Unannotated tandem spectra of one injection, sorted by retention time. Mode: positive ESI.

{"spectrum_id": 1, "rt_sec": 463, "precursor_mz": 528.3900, "mass": [104.1069, 133.0860, 184.0735, 258.1100, 345.3271, 510.3828, 528.3938], "rel_int": [46, 4, 100, 3, 2, 11, 37]}

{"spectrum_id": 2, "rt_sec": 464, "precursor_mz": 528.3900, "mass": [183.9646, 327.0962, 328.1070, 329.1198, 509.4454, 510.2908, 511.2799], "rel_int": [27, 8, 13, 7, 2, 100, 10]}

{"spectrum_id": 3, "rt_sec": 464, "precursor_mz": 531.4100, "mass": [104.1070, 105.1102, 184.0737, 185.0772, 186.0780, 512.3930, 513.3957], "rel_int": [45, 13, 100, 33, 17, 12, 14]}

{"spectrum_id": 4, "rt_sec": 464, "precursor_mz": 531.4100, "mass": [184.0444, 185.0561, 186.0457, 511.5487, 512.4094, 513.4050, 531.4077], "rel_int": [40, 11, 5, 5, 100, 81, 36]}

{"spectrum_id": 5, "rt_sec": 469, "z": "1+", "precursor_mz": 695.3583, "mass": [184.1043, 353.1747, 399.6704, 439.2754, 477.3497, 525.4209, 533.0563, 545.0527, 560.3729, 569.0619, 575.9778, 580.4029, 592.2886, 595.5259, 605.9929, 617.4866, 624.7500, 628.7299, 633.1732, 637.3736, 638.2919, 652.5196, 655.4182, 656.7346, 658.8722, 677.3434, 678.4164, 686.6808], "rel_int": [26, 26, 17, 26, 16, 30, 26, 17, 23, 37, 26, 18, 19, 22, 71, 18, 53, 33, 19, 20, 23, 52, 39, 100, 24, 63, 34, 56]}

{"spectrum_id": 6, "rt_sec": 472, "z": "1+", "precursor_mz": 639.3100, "mass": [337.0239, 338.0273, 393.0864, 394.0901, 395.0921, 470.1204, 471.1244, 526.1843, 527.1871, 582.2468, 583.2497, 639.3119], "rel_int": [3, 3, 5, 8, 7, 2, 3, 15, 31, 25, 100, 17]}

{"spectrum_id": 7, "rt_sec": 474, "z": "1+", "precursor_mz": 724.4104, "mass": [175.8505, 182.9683, 214.7905, 310.6606, 469.1035, 519.9855, 525.1773, 581.2434, 582.2325, 637.3067, 661.1216], "rel_int": [5, 5, 5, 4, 8, 5, 18, 100, 5, 57, 5]}

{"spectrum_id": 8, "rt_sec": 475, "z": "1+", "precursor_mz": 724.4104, "mass": [401.0496, 403.1035, 503.0892, 561.3975, 580.3055, 581.4085, 607.6171, 618.0103, 621.2559, 634.9052, 637.2127, 638.1530, 659.1395, 666.4501, 675.0682, 685.3938, 688.3993, 690.7694, 695.5491, 705.4489, 706.3960, 707.4510, 715.6008], "rel_int": [2, 3, 3, 2, 2, 2, 3, 2, 5, 4, 100, 5, 2, 2, 9, 3, 3, 3, 2, 2, 10, 8, 3]}

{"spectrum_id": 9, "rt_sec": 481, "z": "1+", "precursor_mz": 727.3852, "mass": [152.0750, 156.9685, 176.1853, 187.8643, 194.8456, 200.8189, 275.9092, 313.1202, 343.1843, 369.1821, 494.8216, 525.1494, 557.2070, 561.2080, 576.5427, 606.2932, 613.2687, 614.2852, 628.1246, 669.3318, 670.3389, 727.3829], "rel_int": [2, 2, 2, 2, 2, 2, 3, 7, 2, 33, 3, 3, 17, 2, 2, 3, 71, 4, 2, 100, 5, 5]}

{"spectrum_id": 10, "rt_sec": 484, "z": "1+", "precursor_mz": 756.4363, "mass": [181.0262, 245.0943, 283.1101, 313.1204, 369.1827, 557.2069, 613.2696, 669.3319], "rel_int": [3, 2, 4, 9, 47, 27, 95, 100]}

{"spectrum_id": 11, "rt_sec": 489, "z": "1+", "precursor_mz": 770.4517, "mass": [669.2168, 670.3361, 671.3134, 738.5389, 753.3749], "rel_int": [100, 4, 2, 5, 2]}

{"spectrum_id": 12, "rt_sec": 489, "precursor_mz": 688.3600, "mass": [133.0862, 167.1623, 177.1134, 184.0734, 228.0941, 230.0939, 323.3108, 384.6636, 402.2131, 606.7277, 680.7889], "rel_int": [100, 23, 47, 90, 19, 25, 21, 26, 34, 23, 35]}

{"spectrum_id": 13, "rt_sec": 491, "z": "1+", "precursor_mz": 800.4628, "mass": [273.7391, 311.2703, 487.2369, 519.2693, 556.8267, 613.4525, 643.7167, 668.3052, 669.4312, 670.3731, 671.3341, 673.4129, 679.0477, 701.0953, 710.5192, 713.0311, 715.3456, 737.3820, 738.5193, 740.4390, 741.4669, 743.2688, 755.7335, 764.3649, 769.2181, 782.3325, 783.4811, 791.9073], "rel_int": [16, 45, 20, 16, 18, 17, 16, 22, 64, 86, 100, 14, 33, 64, 18, 22, 30, 17, 23, 37, 13, 23, 19, 15, 16, 35, 14, 15]}

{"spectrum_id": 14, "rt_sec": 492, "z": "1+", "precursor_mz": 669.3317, "mass": [181.0263, 189.0315, 227.0472, 245.0941, 283.1099, 313.1203, 339.1729, 353.1881, 369.1829, 383.1990, 501.1444, 557.2075, 613.2701, 669.3323], "rel_int": [16, 3, 3, 7, 11, 29, 3, 3, 100, 3, 3, 54, 98, 47]}

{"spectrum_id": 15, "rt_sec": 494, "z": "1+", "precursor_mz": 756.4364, "mass": [181.0263, 283.1096, 313.1201, 369.1826, 557.2069, 613.2692, 669.3317], "rel_int": [4, 3, 9, 48, 25, 92, 100]}

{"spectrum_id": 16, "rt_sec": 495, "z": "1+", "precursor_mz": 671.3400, "mass": [181.0262, 182.0298, 189.0315, 227.0471, 245.0940, 246.0970, 283.1099, 284.1129, 285.1150, 313.1201, 314.1237, 315.1256, 339.1717, 340.1760, 354.1944, 369.1827, 370.1863, 371.1889, 384.2021, 502.1489, 503.1473, 557.2062, 558.2100, 559.2126, 613.2681, 614.2725, 615.2761, 671.3386], "rel_int": [26, 6, 3, 4, 9, 5, 11, 10, 2, 26, 25, 10, 3, 3, 2, 67, 100, 46, 3, 3, 3, 16, 55, 41, 11, 93, 98, 59]}

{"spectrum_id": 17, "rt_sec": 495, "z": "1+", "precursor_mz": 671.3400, "mass": [369.1763, 370.1614, 371.1499, 557.1922, 558.1503, 559.1666, 613.3574, 614.2905, 615.1796], "rel_int": [5, 6, 2, 2, 7, 4, 14, 100, 63]}

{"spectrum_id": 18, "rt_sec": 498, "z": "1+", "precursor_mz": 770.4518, "mass": [399.4279, 472.4479, 481.4626, 511.2827, 606.7125, 667.2142, 669.2241, 670.1720, 680.9485, 683.5175, 685.3287, 689.4965, 704.1882, 709.4628, 712.1696, 726.5168, 735.5247, 751.7069, 752.5873, 753.5013, 757.0101], "rel_int": [2, 3, 3, 2, 3, 3, 100, 3, 3, 3, 5, 3, 3, 2, 3, 3, 3, 4, 4, 5, 2]}

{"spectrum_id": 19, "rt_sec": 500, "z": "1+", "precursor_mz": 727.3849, "mass": [158.9652, 172.8934, 369.1818, 398.3387, 433.1362, 557.2098, 613.2701, 639.4351, 669.3322, 723.9720], "rel_int": [5, 5, 31, 6, 6, 13, 87, 5, 100, 6]}

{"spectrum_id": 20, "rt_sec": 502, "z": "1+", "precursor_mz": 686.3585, "mass": [395.1846, 401.2392, 413.3350, 459.2437, 473.2693, 571.4020, 601.1824, 602.1710, 620.1840, 626.5306, 628.1487, 651.3628, 653.5491, 669.1796, 677.0881, 686.3683], "rel_int": [6, 3, 3, 6, 37, 3, 3, 2, 17, 2, 3, 3, 2, 100, 2, 20]}

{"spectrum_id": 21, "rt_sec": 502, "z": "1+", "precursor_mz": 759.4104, "mass": [133.0862, 184.0737, 189.0313, 241.0627, 245.0939, 301.1564, 371.1983, 401.2088, 402.2125, 701.3583, 702.3629], "rel_int": [2, 5, 4, 11, 19, 3, 4, 100, 19, 12, 4]}

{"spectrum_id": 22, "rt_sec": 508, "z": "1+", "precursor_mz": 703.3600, "mass": [101.0596, 189.0314, 190.0349, 241.0628, 242.0663, 243.0681, 245.0940, 246.0974, 247.0995, 301.1566, 302.1599, 401.2091, 402.2127, 403.2152], "rel_int": [2, 21, 7, 26, 15, 3, 47, 26, 6, 3, 3, 67, 100, 39]}

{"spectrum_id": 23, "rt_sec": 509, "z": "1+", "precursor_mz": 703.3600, "mass": [188.9995, 241.0761, 245.0830, 246.0754, 371.1865, 372.2260, 401.2793, 402.2188, 403.1704, 646.3040, 647.2809], "rel_int": [3, 3, 4, 2, 2, 3, 76, 100, 24, 7, 3]}

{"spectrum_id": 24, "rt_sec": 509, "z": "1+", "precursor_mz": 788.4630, "mass": [189.0312, 241.0626, 245.0939, 301.1559, 371.1980, 401.2087, 701.3594], "rel_int": [5, 13, 22, 3, 4, 100, 10]}

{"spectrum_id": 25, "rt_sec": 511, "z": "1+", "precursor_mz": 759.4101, "mass": [189.0307, 241.0628, 245.0938, 283.2630, 284.2665, 301.1577, 315.1374, 371.1991, 401.2088, 701.3591], "rel_int": [3, 9, 17, 7, 4, 3, 2, 5, 100, 15]}

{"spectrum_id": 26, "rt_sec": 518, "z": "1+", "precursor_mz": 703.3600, "mass": [101.0597, 189.0315, 190.0348, 241.0627, 242.0663, 243.0679, 245.0941, 246.0974, 247.0994, 301.1559, 302.1602, 346.1489, 372.2010, 401.2091, 402.2127, 403.2153, 703.3656], "rel_int": [3, 23, 8, 27, 15, 4, 48, 28, 7, 3, 2, 2, 2, 71, 100, 55, 2]}

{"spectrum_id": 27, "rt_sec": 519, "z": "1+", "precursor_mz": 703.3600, "mass": [188.9087, 240.9673, 244.9803, 246.0000, 371.0829, 372.0896, 401.1521, 402.1204, 403.0840, 646.2055, 647.2031], "rel_int": [3, 3, 4, 2, 2, 2, 71, 100, 38, 6, 4]}

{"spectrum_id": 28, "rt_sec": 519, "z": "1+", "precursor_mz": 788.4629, "mass": [133.0862, 184.0734, 189.0313, 241.0624, 245.0940, 301.1553, 371.1980, 401.2088, 701.3592], "rel_int": [4, 9, 4, 12, 18, 3, 4, 100, 11]}

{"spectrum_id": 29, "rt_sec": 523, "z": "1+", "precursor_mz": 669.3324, "mass": [181.0263, 189.0316, 227.0473, 245.0942, 283.1098, 313.1203, 339.1727, 353.1880, 369.1828, 383.1987, 501.1446, 557.2073, 613.2699, 669.3322], "rel_int": [18, 3, 4, 8, 13, 32, 3, 3, 100, 3, 4, 55, 95, 43]}

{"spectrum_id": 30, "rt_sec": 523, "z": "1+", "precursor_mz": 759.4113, "mass": [133.0859, 184.0738, 189.0302, 227.0691, 241.0625, 245.0940, 283.2633, 284.2664, 371.1991, 401.2088, 645.2905, 701.3588], "rel_int": [7, 9, 3, 2, 9, 17, 56, 20, 4, 100, 2, 15]}

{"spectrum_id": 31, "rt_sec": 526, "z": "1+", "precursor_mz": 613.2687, "mass": [175.0158, 181.0263, 189.0314, 227.0473, 239.0473, 245.0941, 257.0576, 283.1099, 297.1256, 313.1202, 327.1360, 369.1828, 383.1981, 501.1443, 557.2073, 613.2697], "rel_int": [2, 8, 5, 5, 2, 9, 3, 13, 3, 100, 3, 31, 2, 8, 84, 39]}

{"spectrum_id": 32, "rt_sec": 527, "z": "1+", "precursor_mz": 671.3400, "mass": [181.0262, 182.0298, 189.0316, 227.0473, 245.0941, 246.0974, 283.1099, 283.2629, 284.1133, 313.1202, 314.1239, 315.1263, 339.1725, 340.1767, 369.1829, 370.1865, 371.1889, 383.1990, 384.2027, 502.1465, 557.2092, 558.2101, 559.2128, 613.2686, 614.2727, 615.2762, 671.3392], "rel_int": [24, 5, 3, 3, 8, 5, 11, 5, 9, 23, 23, 7, 2, 2, 65, 90, 28, 2, 3, 3, 14, 55, 31, 12, 100, 66, 39]}

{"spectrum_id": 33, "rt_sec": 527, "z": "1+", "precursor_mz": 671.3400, "mass": [369.0905, 370.1051, 558.1292, 559.1277, 613.2847, 614.1871, 615.0874, 653.3040], "rel_int": [4, 5, 6, 3, 14, 100, 39, 3]}

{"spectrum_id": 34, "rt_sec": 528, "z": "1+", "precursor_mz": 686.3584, "mass": [177.1796, 335.7336, 343.2956, 364.0925, 394.9287, 415.2527, 442.4934, 459.3009, 473.3253, 482.2662, 534.9706, 546.4254, 571.4897, 583.5568, 591.3629, 594.2282, 595.0210, 620.2144, 626.1816, 628.3777, 632.8114, 635.7607, 636.5690, 640.0729, 651.5230, 652.4556, 667.7687, 669.4150], "rel_int": [6, 4, 5, 5, 5, 5, 4, 53, 6, 6, 7, 9, 11, 8, 6, 18, 5, 21, 9, 9, 6, 11, 29, 23, 5, 4, 5, 100]}

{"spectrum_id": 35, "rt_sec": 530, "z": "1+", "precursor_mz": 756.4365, "mass": [181.0261, 245.0936, 283.1097, 313.1198, 369.1825, 557.2074, 613.2693, 669.3317], "rel_int": [5, 3, 5, 17, 48, 42, 100, 65]}

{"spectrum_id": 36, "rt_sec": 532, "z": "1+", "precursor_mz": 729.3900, "mass": [265.2958, 267.2144, 315.1304, 349.8745, 450.9240, 525.2542, 576.1649, 576.8334, 602.8743, 610.7594, 613.2740, 614.2495, 621.1761, 626.2346, 634.8043, 640.3615, 644.2620, 662.5486, 667.4282, 669.2329, 670.3070, 671.3471, 685.4037, 686.2898, 691.2627, 693.4428, 695.4071, 699.2421], "rel_int": [3, 5, 2, 4, 5, 4, 4, 3, 3, 10, 4, 14, 4, 4, 4, 2, 2, 3, 3, 16, 100, 21, 3, 4, 2, 2, 2, 4]}

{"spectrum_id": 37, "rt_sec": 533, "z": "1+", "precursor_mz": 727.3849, "mass": [251.1886, 271.2124, 516.3493, 529.5125, 574.5501, 579.5889, 605.4206, 624.2805, 635.1792, 642.0460, 664.8568, 667.3007, 669.4248, 683.5017, 690.9872, 692.5052, 695.2543, 707.6711], "rel_int": [4, 4, 6, 6, 9, 12, 10, 3, 3, 3, 11, 5, 100, 3, 4, 5, 6, 5]}

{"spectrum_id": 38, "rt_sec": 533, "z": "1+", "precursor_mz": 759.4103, "mass": [127.0154, 133.0860, 144.9445, 155.8169, 184.0735, 185.0740, 189.0306, 197.0571, 220.1699, 227.0682, 241.0629, 245.0944, 283.2632, 284.2675, 363.1718, 371.1974, 392.1604, 401.2087, 412.2286, 419.2345, 575.3498, 615.2770, 616.2701, 672.3334, 691.3153, 701.3572, 720.9350, 753.6072], "rel_int": [8, 6, 3, 3, 72, 6, 4, 6, 3, 62, 12, 16, 14, 8, 10, 5, 4, 100, 4, 8, 43, 4, 4, 5, 9, 22, 3, 3]}

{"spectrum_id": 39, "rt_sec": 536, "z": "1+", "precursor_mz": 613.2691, "mass": [181.0264, 189.0316, 227.0474, 239.0473, 241.0633, 245.0943, 257.0579, 283.1100, 297.1255, 313.1205, 327.1362, 369.1830, 501.1445, 557.2076, 613.2701], "rel_int": [8, 5, 6, 2, 2, 9, 2, 13, 3, 100, 3, 32, 9, 85, 40]}

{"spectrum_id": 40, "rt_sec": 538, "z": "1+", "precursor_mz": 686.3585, "mass": [353.0899, 377.7108, 421.7542, 430.0925, 431.1545, 459.2479, 473.5382, 476.7057, 533.2195, 571.4591, 579.3438, 581.3792, 601.2687, 602.3732, 614.5346, 615.3525, 620.2039, 620.8307, 624.7497, 626.3340, 628.4340, 633.3365, 637.3799, 669.2053], "rel_int": [3, 3, 3, 3, 5, 7, 4, 3, 3, 3, 2, 2, 6, 6, 3, 2, 11, 3, 2, 3, 5, 2, 3, 100]}

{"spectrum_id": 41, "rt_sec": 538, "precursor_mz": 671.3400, "mass": [133.0862, 181.0264, 283.1087, 283.2635, 284.1139, 284.2669, 313.1200, 314.1237, 315.1264, 369.1827, 370.1862, 371.1888, 558.2102, 559.2128, 613.2636, 614.2721, 615.2758, 671.3388], "rel_int": [5, 6, 3, 36, 2, 24, 7, 8, 4, 24, 37, 27, 17, 30, 4, 36, 100, 90]}

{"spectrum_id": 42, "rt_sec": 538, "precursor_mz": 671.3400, "mass": [283.2239, 284.2066, 369.1609, 370.1713, 371.2392, 558.2768, 559.1671, 613.2235, 614.2425, 615.2361, 653.3990, 654.4344], "rel_int": [27, 19, 2, 5, 3, 4, 5, 5, 42, 100, 37, 61]}

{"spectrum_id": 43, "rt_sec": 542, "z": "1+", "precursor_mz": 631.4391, "mass": [546.3345, 573.3309, 581.4655, 584.9459, 613.2303, 631.4473], "rel_int": [54, 1, 1, 3, 3, 100]}

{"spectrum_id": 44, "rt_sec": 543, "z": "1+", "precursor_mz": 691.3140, "mass": [104.1069, 125.0002, 133.0861, 184.0736, 185.0771, 487.2779, 691.3132], "rel_int": [1, 1, 1, 31, 2, 1, 100]}

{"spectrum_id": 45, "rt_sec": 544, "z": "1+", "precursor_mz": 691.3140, "mass": [184.0266, 239.1070, 298.8553, 387.2291, 463.4960, 546.3536, 563.0063, 571.3043, 572.3543, 590.6580, 591.6205, 592.5555, 594.4397, 598.7519, 599.7165, 615.6023, 619.9820, 620.7106, 629.5314, 631.4117, 633.4399, 637.1931, 640.7926, 650.5771, 664.7503, 672.5271, 673.6487, 674.4373], "rel_int": [100, 8, 8, 10, 15, 9, 82, 8, 9, 12, 47, 8, 8, 11, 11, 8, 49, 10, 8, 14, 17, 14, 22, 10, 9, 13, 41, 41]}

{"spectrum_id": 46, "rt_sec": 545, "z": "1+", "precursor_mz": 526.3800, "mass": [184.0278, 185.0368, 186.0254, 506.4148, 507.3379, 508.3165], "rel_int": [34, 13, 6, 4, 76, 100]}

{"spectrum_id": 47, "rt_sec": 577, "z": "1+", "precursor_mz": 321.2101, "mass": [97.0436, 98.9713, 125.1377, 133.0976, 166.9600, 171.1156, 177.9423, 179.1471, 180.0158, 183.0296, 191.0172, 195.1558, 205.2455, 207.0536, 235.1566, 238.8840, 245.1727, 261.1770, 263.1316, 264.1430, 265.2798, 275.3151, 279.0312, 289.3272, 293.0042, 294.0286, 303.2049, 304.1393], "rel_int": [15, 6, 6, 11, 3, 3, 4, 7, 3, 5, 9, 14, 6, 5, 5, 3, 5, 13, 12, 5, 3, 4, 9, 3, 15, 6, 100, 9]}

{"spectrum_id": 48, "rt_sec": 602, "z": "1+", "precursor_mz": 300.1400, "mass": [88.1137, 113.0723, 121.0446, 153.0837, 187.0368, 200.2163, 202.0945, 211.1642, 212.1762, 213.1050, 215.1342, 226.1931, 229.2506, 240.1053, 241.1752, 242.1390, 243.2731, 250.3001, 253.2795, 256.1706, 258.1655, 260.1083, 264.1859, 268.3013, 269.2543, 272.3283, 282.1598, 283.1421], "rel_int": [4, 5, 8, 4, 3, 7, 3, 3, 5, 3, 3, 7, 4, 21, 11, 3, 5, 6, 13, 4, 12, 3, 8, 4, 5, 11, 55, 100]}

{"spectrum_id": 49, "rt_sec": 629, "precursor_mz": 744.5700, "mass": [133.0862, 134.0895, 177.1124, 311.2948, 312.2982, 313.3013], "rel_int": [18, 4, 4, 88, 100, 57]}

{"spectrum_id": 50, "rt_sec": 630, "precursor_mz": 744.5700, "mass": [311.2401, 312.2331, 313.2890, 726.5664, 727.4611], "rel_int": [28, 31, 18, 12, 100]}

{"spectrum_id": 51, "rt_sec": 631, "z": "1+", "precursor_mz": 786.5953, "mass": [102.0676, 131.0699, 133.0860, 177.1112, 184.0735, 311.2944], "rel_int": [2, 2, 15, 4, 60, 100]}

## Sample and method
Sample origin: Homo sapiens
Mass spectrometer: LTQ Velos ETD
Study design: Plasma lipidomics (LC-MS/MS) of people in a rare undiagnosed disease network, their relatives and a reference population without known metabolic disease. The design supports comparing patient and family samples against reference individuals, with blanks and NIST plasma QCs monitoring data quality.
Method: LC-MS/MS lipidomics positive mode
Material: blood plasma
Clinical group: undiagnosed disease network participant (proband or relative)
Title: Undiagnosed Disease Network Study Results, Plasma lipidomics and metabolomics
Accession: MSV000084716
